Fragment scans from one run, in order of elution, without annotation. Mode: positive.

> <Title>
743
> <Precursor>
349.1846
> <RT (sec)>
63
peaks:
57.0674 1.9, 88.0167 1.9, 123.0547 1.9, 169.0775 1.9, 174.0544 1.9,
219.1829 1.9, 220.1743 1.9, 257.2642 1.9, 305.1288 1.9, 332.1071 1.9,
349.1844 100.0
//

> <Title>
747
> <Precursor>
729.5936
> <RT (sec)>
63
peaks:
184.0645 50.0, 184.0721 100.0, 339.2878 26.2
//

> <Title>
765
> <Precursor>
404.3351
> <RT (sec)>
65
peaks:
74.0603 15.1, 81.0682 7.5, 88.0734 15.1, 106.0821 7.5, 120.0631 7.5,
133.0842 7.5, 139.9981 7.5, 144.1351 7.5, 186.1811 22.6, 186.1926 37.6,
200.2025 15.1, 214.2041 7.5, 218.1773 7.5, 223.0718 7.5, 228.2031 7.5,
246.2042 22.6, 262.1990 15.1, 356.3502 100.0
//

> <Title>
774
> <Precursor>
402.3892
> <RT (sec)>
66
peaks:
45.0360 3.4, 59.0460 3.4, 83.0885 3.4, 85.0327 3.4, 87.0425 3.4,
88.0708 3.4, 89.0546 10.2, 103.0730 3.4, 120.0615 6.8, 133.0842 13.5,
177.1063 3.4, 213.0847 3.4, 219.1144 3.4, 256.2646 3.4, 340.3655 16.9,
358.3664 100.0, 366.3483 6.8, 402.3874 49.0
//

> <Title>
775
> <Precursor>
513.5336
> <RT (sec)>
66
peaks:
89.0533 12.0, 256.2690 60.0, 284.2965 100.0, 355.0648 12.0, 513.5407 24.0
//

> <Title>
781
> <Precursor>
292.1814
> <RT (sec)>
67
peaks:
57.0717 50.0, 145.0797 50.0, 160.1076 100.0, 160.1201 50.0, 218.2043 50.0,
244.2479 100.0
//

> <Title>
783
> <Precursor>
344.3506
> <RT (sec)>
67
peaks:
45.0322 56.0, 73.0684 2.9, 87.0425 3.8, 89.0613 100.0, 91.0723 1.9,
133.0874 41.1, 177.1119 4.8, 239.1534 1.9, 344.3540 9.4
//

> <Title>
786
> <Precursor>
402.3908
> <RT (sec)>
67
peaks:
59.0514 15.2, 85.0262 7.6, 87.0412 7.6, 88.0668 7.6, 89.0613 15.2,
103.0359 7.6, 133.0858 7.6, 340.3422 15.2, 340.3629 22.8, 340.3759 7.6,
366.3591 7.6, 402.3958 100.0
//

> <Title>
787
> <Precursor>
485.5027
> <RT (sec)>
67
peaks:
133.0955 14.7, 256.2668 100.0, 284.2752 7.4, 284.3013 7.4, 485.4973 14.7
//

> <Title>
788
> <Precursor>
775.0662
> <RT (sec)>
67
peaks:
385.2797 50.0, 390.2772 100.0, 391.2689 50.0, 399.0287 100.0, 399.0428 50.0
//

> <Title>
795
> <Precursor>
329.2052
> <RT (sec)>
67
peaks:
45.0369 33.1, 80.9682 16.5, 81.0732 16.5, 89.0573 16.5, 90.0586 16.5,
98.9828 100.0, 124.0340 16.5, 133.0954 16.5, 211.0240 33.1, 211.0382 33.1,
211.0587 33.1, 220.0784 16.5, 223.0318 16.5, 238.0918 16.5, 240.0712 49.6,
241.0323 16.5, 269.0373 33.1, 283.1082 33.1
//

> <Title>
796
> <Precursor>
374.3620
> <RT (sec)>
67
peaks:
57.0663 9.8, 71.0820 9.8, 74.0542 9.8, 88.0773 19.6, 89.0612 9.8,
102.0540 9.8, 102.0966 19.6, 267.9965 19.6, 284.3011 19.6, 286.2996 9.8,
312.3310 100.0, 326.3524 19.6, 326.3575 9.8, 330.3144 9.8, 338.3126 29.4,
338.3410 9.8, 347.0894 9.8, 356.3473 29.4
//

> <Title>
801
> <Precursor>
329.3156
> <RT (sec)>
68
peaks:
45.0350 18.6, 46.0354 9.3, 46.0678 18.6, 79.0489 9.3, 80.9670 9.3,
89.0533 18.6, 89.0586 9.3, 90.0653 9.3, 98.9814 100.0, 134.0829 9.3,
211.0321 27.9, 211.0464 18.6, 213.0620 27.9, 240.0712 18.6, 251.0432 18.6,
268.0678 18.6, 269.0419 27.9, 329.3191 37.2
//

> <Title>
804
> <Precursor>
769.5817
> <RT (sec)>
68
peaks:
184.0778 100.0, 415.0086 25.0, 415.9825 25.0, 628.5005 25.0, 628.5322 50.0,
710.4443 25.0
//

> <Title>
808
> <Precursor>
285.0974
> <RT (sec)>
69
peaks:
45.0284 11.7, 60.0817 11.7, 71.0773 11.7, 89.0573 35.1, 90.0573 11.7,
91.0629 11.7, 134.0765 11.7, 156.0634 11.7, 159.0886 23.4, 171.0971 23.4,
214.0930 100.0, 242.0763 23.4, 242.0851 35.1, 242.0982 58.5, 242.1157 23.4,
257.2755 23.4, 275.2709 58.5, 285.0931 58.2
//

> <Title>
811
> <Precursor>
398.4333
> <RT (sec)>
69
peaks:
118.0682 10.1, 120.0615 10.1, 230.2348 10.1, 313.3277 20.3, 330.3375 10.1,
331.3036 10.1, 331.3419 81.4, 336.3254 10.1, 398.4366 100.0
//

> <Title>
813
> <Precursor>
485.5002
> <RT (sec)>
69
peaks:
133.0858 9.2, 240.2280 9.2, 256.2578 100.0, 284.2823 9.2, 400.3715 9.2
//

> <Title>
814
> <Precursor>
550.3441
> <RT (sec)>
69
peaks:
184.0760 100.0, 221.0782 20.0, 550.3496 20.0
//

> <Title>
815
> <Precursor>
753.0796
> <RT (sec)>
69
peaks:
397.7721 5.4, 399.0286 100.0
//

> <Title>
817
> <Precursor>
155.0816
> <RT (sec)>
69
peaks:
43.0562 100.0, 101.0317 50.0
//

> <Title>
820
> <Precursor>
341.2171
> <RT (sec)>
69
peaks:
43.0552 66.7, 57.0356 66.7, 57.0674 33.3, 57.0717 66.7, 67.0546 66.7,
71.0832 66.7, 81.0732 33.3, 85.1000 33.3, 95.0864 66.7, 97.1003 33.3,
109.1021 66.7, 153.0708 33.3, 229.0274 33.3, 260.0871 33.3, 316.3072 66.7,
316.3222 100.0
//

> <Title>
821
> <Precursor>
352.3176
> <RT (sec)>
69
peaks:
119.0842 25.0, 160.0365 100.0, 176.0754 25.0, 265.0944 25.0, 309.0739 25.0
//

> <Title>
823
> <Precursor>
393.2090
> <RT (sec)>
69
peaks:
312.3211 15.0, 374.3609 15.0, 375.1498 15.0, 376.2339 15.0, 376.2693 15.0,
376.2857 15.0, 393.2086 100.0
//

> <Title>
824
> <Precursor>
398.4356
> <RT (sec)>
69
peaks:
230.2455 100.0, 336.3151 100.0
//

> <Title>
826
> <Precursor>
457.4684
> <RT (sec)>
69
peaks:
123.0547 40.0, 228.2137 20.0, 228.2328 60.0, 256.2578 100.0
//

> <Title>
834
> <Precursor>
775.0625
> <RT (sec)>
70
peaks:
184.0720 6.3, 385.2683 3.1, 386.2729 3.1, 390.2602 3.1, 398.9975 3.1,
399.0227 15.7, 775.0630 100.0
//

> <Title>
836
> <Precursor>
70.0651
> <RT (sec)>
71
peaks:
41.0398 20.1, 42.0323 10.0, 43.0506 10.0, 53.0106 20.1, 53.0362 10.0,
68.0489 20.1, 70.0668 100.0
//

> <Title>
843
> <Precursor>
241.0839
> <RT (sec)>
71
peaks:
45.0331 66.7, 47.0352 33.3, 55.0141 33.3, 55.0527 33.3, 57.0717 33.3,
67.0500 66.7, 69.0682 33.3, 79.0514 66.7, 83.0847 33.3, 89.0559 33.3,
91.0508 66.7, 91.0589 66.7, 95.0836 33.3, 97.0629 33.3, 107.0467 66.7,
108.0464 66.7, 194.0686 66.7, 195.0820 100.0
//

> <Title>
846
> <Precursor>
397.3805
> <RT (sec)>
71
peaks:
91.0522 50.0, 95.0823 50.0, 105.0684 50.0, 119.0842 50.0, 149.1273 50.0,
215.1696 50.0, 303.0998 50.0, 304.3046 50.0, 304.3218 100.0, 397.3853 100.0
//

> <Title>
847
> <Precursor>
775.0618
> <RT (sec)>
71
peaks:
184.0645 4.4, 184.0798 17.5, 385.2712 4.4, 390.2742 13.1, 398.9920 4.4,
399.0033 4.4, 399.0145 13.1, 399.0510 4.4, 772.6593 4.4, 775.0673 100.0
//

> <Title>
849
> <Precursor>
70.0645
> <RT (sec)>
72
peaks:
68.0525 33.3, 70.0668 100.0
//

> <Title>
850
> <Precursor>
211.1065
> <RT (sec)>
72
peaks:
57.0366 20.0, 70.0645 100.0, 81.0391 20.0, 81.0466 40.0, 86.0581 80.0,
96.0438 20.0, 98.0525 60.0, 98.0664 60.0, 105.0771 20.0, 114.0520 60.0,
122.0668 20.0, 137.0986 20.0
//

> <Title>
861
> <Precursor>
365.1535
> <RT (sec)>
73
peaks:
83.0860 25.0, 194.1019 25.0, 267.2931 25.0, 276.0432 25.0, 284.2988 50.0,
346.2968 25.0, 346.3281 25.0, 365.1577 100.0
//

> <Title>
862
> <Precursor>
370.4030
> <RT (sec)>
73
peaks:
67.0557 8.0, 81.0669 8.0, 89.0639 8.0, 109.0991 8.0, 120.0646 8.0,
162.0426 16.0, 240.2694 8.0, 261.0307 8.0, 261.0942 8.0, 270.0663 8.0,
270.0825 8.0, 271.0741 8.0, 288.0524 8.0, 289.0931 8.0, 324.3324 8.0,
352.3110 24.0, 370.4046 100.0
//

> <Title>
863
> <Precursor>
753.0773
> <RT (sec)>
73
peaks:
377.0493 5.2, 399.0314 100.0, 399.0735 10.4, 753.0713 5.2
//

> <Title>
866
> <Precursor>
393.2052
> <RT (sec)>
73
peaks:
70.0680 34.4, 71.0809 11.5, 72.0855 11.5, 110.0641 11.5, 111.1104 11.5,
123.0531 11.5, 130.0780 11.5, 217.0951 11.5, 261.1714 11.5, 290.0497 11.5,
290.0712 11.5, 290.0999 11.5, 375.0736 11.5, 375.0954 11.5, 375.3159 11.5,
376.1330 11.5, 376.2502 83.6, 376.2665 100.0
//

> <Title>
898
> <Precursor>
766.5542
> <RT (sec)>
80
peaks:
102.0868 4.8, 184.0782 80.0, 212.2407 4.8, 256.2626 24.1, 260.0104 4.8,
318.2701 4.8, 318.3052 24.1, 339.2780 4.8, 339.2961 4.8, 526.3098 4.8,
624.5131 4.8, 625.5143 100.0, 707.4749 14.5, 707.5010 14.5, 707.5309 4.8,
723.5021 4.8, 723.5512 4.8, 749.5059 9.7
//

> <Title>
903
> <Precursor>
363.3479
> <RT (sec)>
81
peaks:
45.0341 3.4, 59.9893 6.9, 70.0622 6.9, 88.0749 13.8, 89.0773 6.9,
102.0868 6.9, 133.1054 6.9, 146.1227 6.9, 147.1078 6.9, 147.1181 6.9,
148.0279 6.9, 213.2368 6.9, 256.2716 13.8, 257.2624 57.0, 300.2885 17.2,
300.3080 10.3, 301.2926 100.0, 345.3096 10.3
//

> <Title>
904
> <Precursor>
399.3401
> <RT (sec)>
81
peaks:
79.0566 50.0, 86.0921 50.0, 89.0588 50.0, 105.0729 50.0, 111.0424 50.0,
133.0568 50.0, 171.1139 50.0, 183.1509 50.0, 261.0129 50.0, 287.0068 50.0,
295.1025 50.0, 296.2454 100.0, 296.2865 100.0, 296.3058 100.0, 381.3076 50.0
//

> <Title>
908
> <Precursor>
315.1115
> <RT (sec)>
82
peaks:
71.0881 65.6, 96.0881 34.4, 130.0541 34.4, 130.0701 34.4, 136.0609 34.4,
146.0938 34.4, 154.0915 34.4, 157.0747 34.4, 158.0642 34.4, 159.0817 34.4,
209.0489 34.4, 213.0952 34.4, 226.0665 34.4, 226.0813 34.4, 238.2093 34.4,
241.1222 34.4, 297.3323 65.6, 315.1142 100.0
//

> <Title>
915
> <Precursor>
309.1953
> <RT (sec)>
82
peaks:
43.0147 100.0, 105.0643 100.0, 136.0511 100.0, 191.0911 100.0, 206.0951 100.0
//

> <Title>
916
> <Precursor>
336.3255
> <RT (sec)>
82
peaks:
57.0696 33.3, 81.0303 33.3, 81.0632 33.3, 83.0797 33.3, 87.0269 33.3,
88.0300 33.3, 91.0550 66.7, 97.0990 66.7, 114.0372 100.0, 123.1188 66.7,
133.1022 66.7, 160.0438 100.0, 161.0409 66.7, 176.0645 66.7, 176.0813 66.7,
177.0579 66.7, 177.0840 100.0, 204.1208 66.7
//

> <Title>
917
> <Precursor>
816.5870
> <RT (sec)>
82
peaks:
184.0705 100.0, 757.5136 25.0
//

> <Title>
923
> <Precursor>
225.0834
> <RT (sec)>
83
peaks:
46.0345 50.0, 57.0654 50.0, 67.0547 100.0, 81.0708 50.0, 95.0810 50.0,
125.0959 50.0, 180.1074 50.0
//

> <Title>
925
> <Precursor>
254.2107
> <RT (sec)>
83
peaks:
69.0683 25.0, 70.0622 50.0, 81.0695 25.0, 88.0722 50.0, 102.0939 25.0,
106.0271 25.0, 106.0821 50.0, 148.0381 50.0, 172.0766 25.0, 228.2351 50.0,
246.2286 50.0, 246.2463 100.0
//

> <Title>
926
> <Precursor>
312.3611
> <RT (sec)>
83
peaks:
60.0774 20.1, 69.0671 20.1, 71.0833 20.1, 87.0478 20.1, 136.0625 20.1,
137.0609 20.1, 151.0850 20.1, 312.3612 100.0
//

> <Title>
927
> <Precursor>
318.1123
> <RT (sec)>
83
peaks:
43.0553 1.5, 44.0503 1.5, 57.0707 3.0, 70.0634 5.5, 71.0857 2.0,
84.0546 2.5, 85.1040 1.5, 88.0761 24.5, 102.0896 17.8, 132.1021 1.5,
146.1209 1.5, 150.1158 2.0, 186.0739 2.0, 212.2365 2.0, 256.2693 100.0,
270.2768 9.8, 274.2789 2.0, 300.2835 11.8
//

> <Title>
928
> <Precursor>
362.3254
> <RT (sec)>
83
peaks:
43.0497 1.2, 45.0388 1.2, 57.0696 1.2, 70.0622 2.4, 71.0798 1.2,
72.0760 2.4, 88.0748 2.4, 102.0882 2.4, 132.1053 4.9, 146.1209 6.1,
212.2324 3.6, 240.2588 2.4, 256.2625 27.5, 299.3589 2.4, 300.2859 100.0,
318.3101 3.6, 344.3022 2.4, 362.3306 99.0
//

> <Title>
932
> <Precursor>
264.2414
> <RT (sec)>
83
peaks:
105.0642 100.0, 120.0739 100.0, 202.2099 100.0, 207.0240 100.0, 219.0958 100.0,
246.1801 100.0
//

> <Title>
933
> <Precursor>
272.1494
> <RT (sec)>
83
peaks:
43.0544 66.7, 55.0517 33.3, 57.0675 33.3, 67.0558 33.3, 69.0660 33.3,
72.0772 33.3, 79.0453 33.3, 81.0670 66.7, 83.0809 33.3, 86.0582 33.3,
88.0708 33.3, 95.0892 100.0, 97.0976 33.3, 100.0694 33.3, 109.0993 66.7,
227.0859 66.7, 230.1348 100.0, 230.1498 66.7
//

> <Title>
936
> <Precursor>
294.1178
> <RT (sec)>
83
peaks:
101.0544 25.0, 115.0372 25.0, 120.0801 75.0, 135.0677 25.0, 162.0803 100.0,
228.2139 25.0, 228.2394 25.0
//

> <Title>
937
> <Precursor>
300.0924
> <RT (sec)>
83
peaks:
43.0147 2.0, 45.0351 48.0, 55.0183 4.1, 57.0293 4.1, 57.0654 2.0,
63.0051 2.0, 70.0645 6.1, 81.0720 4.1, 87.0387 4.1, 89.0574 100.0,
96.0839 4.1, 126.0707 4.1, 133.0794 20.1, 136.0625 28.0, 150.1055 19.0,
168.1107 40.0, 177.1139 4.1, 282.2769 6.1
//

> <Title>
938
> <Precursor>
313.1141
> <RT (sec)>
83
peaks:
57.0356 50.0, 71.0845 50.0, 85.0988 50.0, 91.0523 50.0, 109.0978 50.0,
132.0407 100.0, 198.0631 50.0, 232.0852 50.0, 250.0937 50.0, 267.1050 50.0
//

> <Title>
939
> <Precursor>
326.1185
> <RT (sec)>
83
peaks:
238.0574 100.0
//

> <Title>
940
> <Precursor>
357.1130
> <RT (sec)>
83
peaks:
115.0372 10.1, 141.0677 10.1, 153.9972 10.1, 154.9876 15.1, 169.0594 10.1,
181.0667 10.1, 182.0229 10.1, 183.0766 10.1, 197.0538 15.1, 198.0473 10.1,
198.0571 15.1, 199.0630 15.1, 262.0172 25.2, 262.0286 15.1, 263.0190 100.0,
274.0951 20.2, 275.0940 15.1, 276.0925 15.1
//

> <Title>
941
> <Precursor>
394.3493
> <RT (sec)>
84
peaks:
89.0547 66.6, 116.0462 33.3, 133.0810 66.6, 195.1136 100.0, 195.1273 66.6,
300.0400 33.3, 377.2434 66.6, 377.2816 33.3
//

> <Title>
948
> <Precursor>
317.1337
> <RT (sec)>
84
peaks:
106.0908 100.0, 113.0743 50.0, 213.0521 50.0, 281.2627 50.0, 299.2617 50.0,
299.3006 100.0
//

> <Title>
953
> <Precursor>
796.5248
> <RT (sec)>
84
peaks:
184.0743 18.2, 523.4861 9.1, 737.4133 9.1, 737.4591 18.2, 753.5003 27.3,
794.5981 9.1, 796.5244 100.0
//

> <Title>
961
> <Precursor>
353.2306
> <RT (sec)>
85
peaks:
88.0722 50.0, 160.0402 50.0, 177.0690 50.0, 256.2513 100.0, 256.2625 100.0,
270.2630 50.0, 273.1026 50.0, 318.2875 100.0, 318.3151 50.0, 318.3402 50.0
//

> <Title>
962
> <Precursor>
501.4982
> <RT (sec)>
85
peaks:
256.1208 25.0, 256.2625 100.0
//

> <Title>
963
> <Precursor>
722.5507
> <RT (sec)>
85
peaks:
184.0705 50.0, 359.2558 100.0, 359.2851 50.0
//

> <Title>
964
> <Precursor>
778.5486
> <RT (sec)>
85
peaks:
393.2815 25.0, 637.5311 50.0, 778.5385 100.0
//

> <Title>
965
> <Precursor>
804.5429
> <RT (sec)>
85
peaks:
184.0705 100.0, 804.5437 100.0
//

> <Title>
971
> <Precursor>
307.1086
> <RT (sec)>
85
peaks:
70.0634 75.0, 81.0721 50.0, 88.0709 25.0, 90.0601 25.0, 91.0497 25.0,
91.0590 25.0, 143.0592 25.0, 147.1129 25.0, 189.0744 25.0, 200.1909 25.0,
201.1882 25.0, 201.2022 25.0, 220.0705 75.0, 244.2109 25.0, 245.2287 100.0,
261.0901 25.0, 289.2561 50.0
//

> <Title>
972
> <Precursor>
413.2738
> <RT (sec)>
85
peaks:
57.0675 100.0, 79.0516 50.0, 105.0744 100.0, 155.0699 50.0, 183.1451 50.0,
206.0063 50.0, 252.2563 50.0, 310.2564 100.0
//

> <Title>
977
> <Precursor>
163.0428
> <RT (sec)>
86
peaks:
41.0381 25.0, 45.0351 75.0, 57.0675 25.0, 70.0599 25.0, 77.0343 50.0,
90.0308 25.0, 92.0459 25.0, 95.0852 25.0, 106.0619 25.0, 117.0582 50.0,
130.0621 100.0, 130.0717 50.0, 132.0828 25.0
//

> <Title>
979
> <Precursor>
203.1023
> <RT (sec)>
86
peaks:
44.0513 9.2, 55.0559 9.2, 59.0504 13.8, 69.0485 9.2, 77.0380 9.2,
82.0645 9.2, 83.0464 18.4, 84.0354 69.6, 85.0406 9.2, 94.0671 9.2,
99.0585 62.5, 103.0503 13.8, 127.0525 23.0, 130.0573 54.7, 130.0701 85.1,
132.0456 100.0, 152.0556 18.4, 157.0747 39.5
//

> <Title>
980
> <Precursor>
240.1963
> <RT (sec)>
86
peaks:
45.0322 100.0, 46.0364 50.0, 69.0637 50.0, 89.0601 50.0, 94.0684 50.0,
126.0644 50.0, 139.0787 50.0
//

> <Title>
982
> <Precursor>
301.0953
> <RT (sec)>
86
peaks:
45.0332 100.0, 46.0393 33.3, 67.0501 33.3, 70.0669 33.3, 89.0587 100.0,
90.0641 66.7, 136.0609 66.7, 137.0560 33.3, 137.0643 33.3, 157.0782 33.3,
168.1089 33.3, 168.1217 33.3, 169.1089 66.7, 169.1198 33.3
//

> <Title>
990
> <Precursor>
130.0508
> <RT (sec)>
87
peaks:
41.0407 4.3, 43.0534 1.7, 51.0213 3.4, 68.0490 1.7, 69.9927 1.7,
70.0633 100.0, 77.0367 25.4, 85.0456 1.7, 102.0498 1.7, 103.0544 14.2,
128.0442 3.4
//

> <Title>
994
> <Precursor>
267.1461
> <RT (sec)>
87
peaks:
72.0437 33.3, 81.0441 33.3, 81.0530 66.7, 96.0384 33.3, 98.9828 66.7,
101.0656 33.3, 105.0324 33.3, 123.0797 33.3, 135.0676 33.3, 139.0967 33.3,
200.1985 100.0, 249.0723 33.3
//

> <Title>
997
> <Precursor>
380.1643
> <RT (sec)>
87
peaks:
46.0678 100.0, 89.0546 50.0, 133.0744 50.0, 133.0858 50.0, 160.0276 50.0,
307.1007 50.0
//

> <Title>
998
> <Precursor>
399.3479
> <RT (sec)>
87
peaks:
71.0809 100.0, 270.0432 100.0, 296.2328 100.0, 296.2740 100.0
//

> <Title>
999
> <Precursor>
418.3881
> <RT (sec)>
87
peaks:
127.0966 33.3, 256.2600 66.7, 256.2780 100.0, 358.1137 33.3, 400.3603 33.3,
400.3884 66.7
//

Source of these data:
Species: Homo sapiens
Mass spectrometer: ABI Sciex 6600 TripleTOF
Run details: genotype: circLARP2 knockout; material: Cultured cells; strain: PLC/PRF/5 (PLC) hepatocellular carcinoma cell line; chromatography: HILIC; ACQUITY UPLC BEH Amide (100 x 2.1mm,1.7um)
Study: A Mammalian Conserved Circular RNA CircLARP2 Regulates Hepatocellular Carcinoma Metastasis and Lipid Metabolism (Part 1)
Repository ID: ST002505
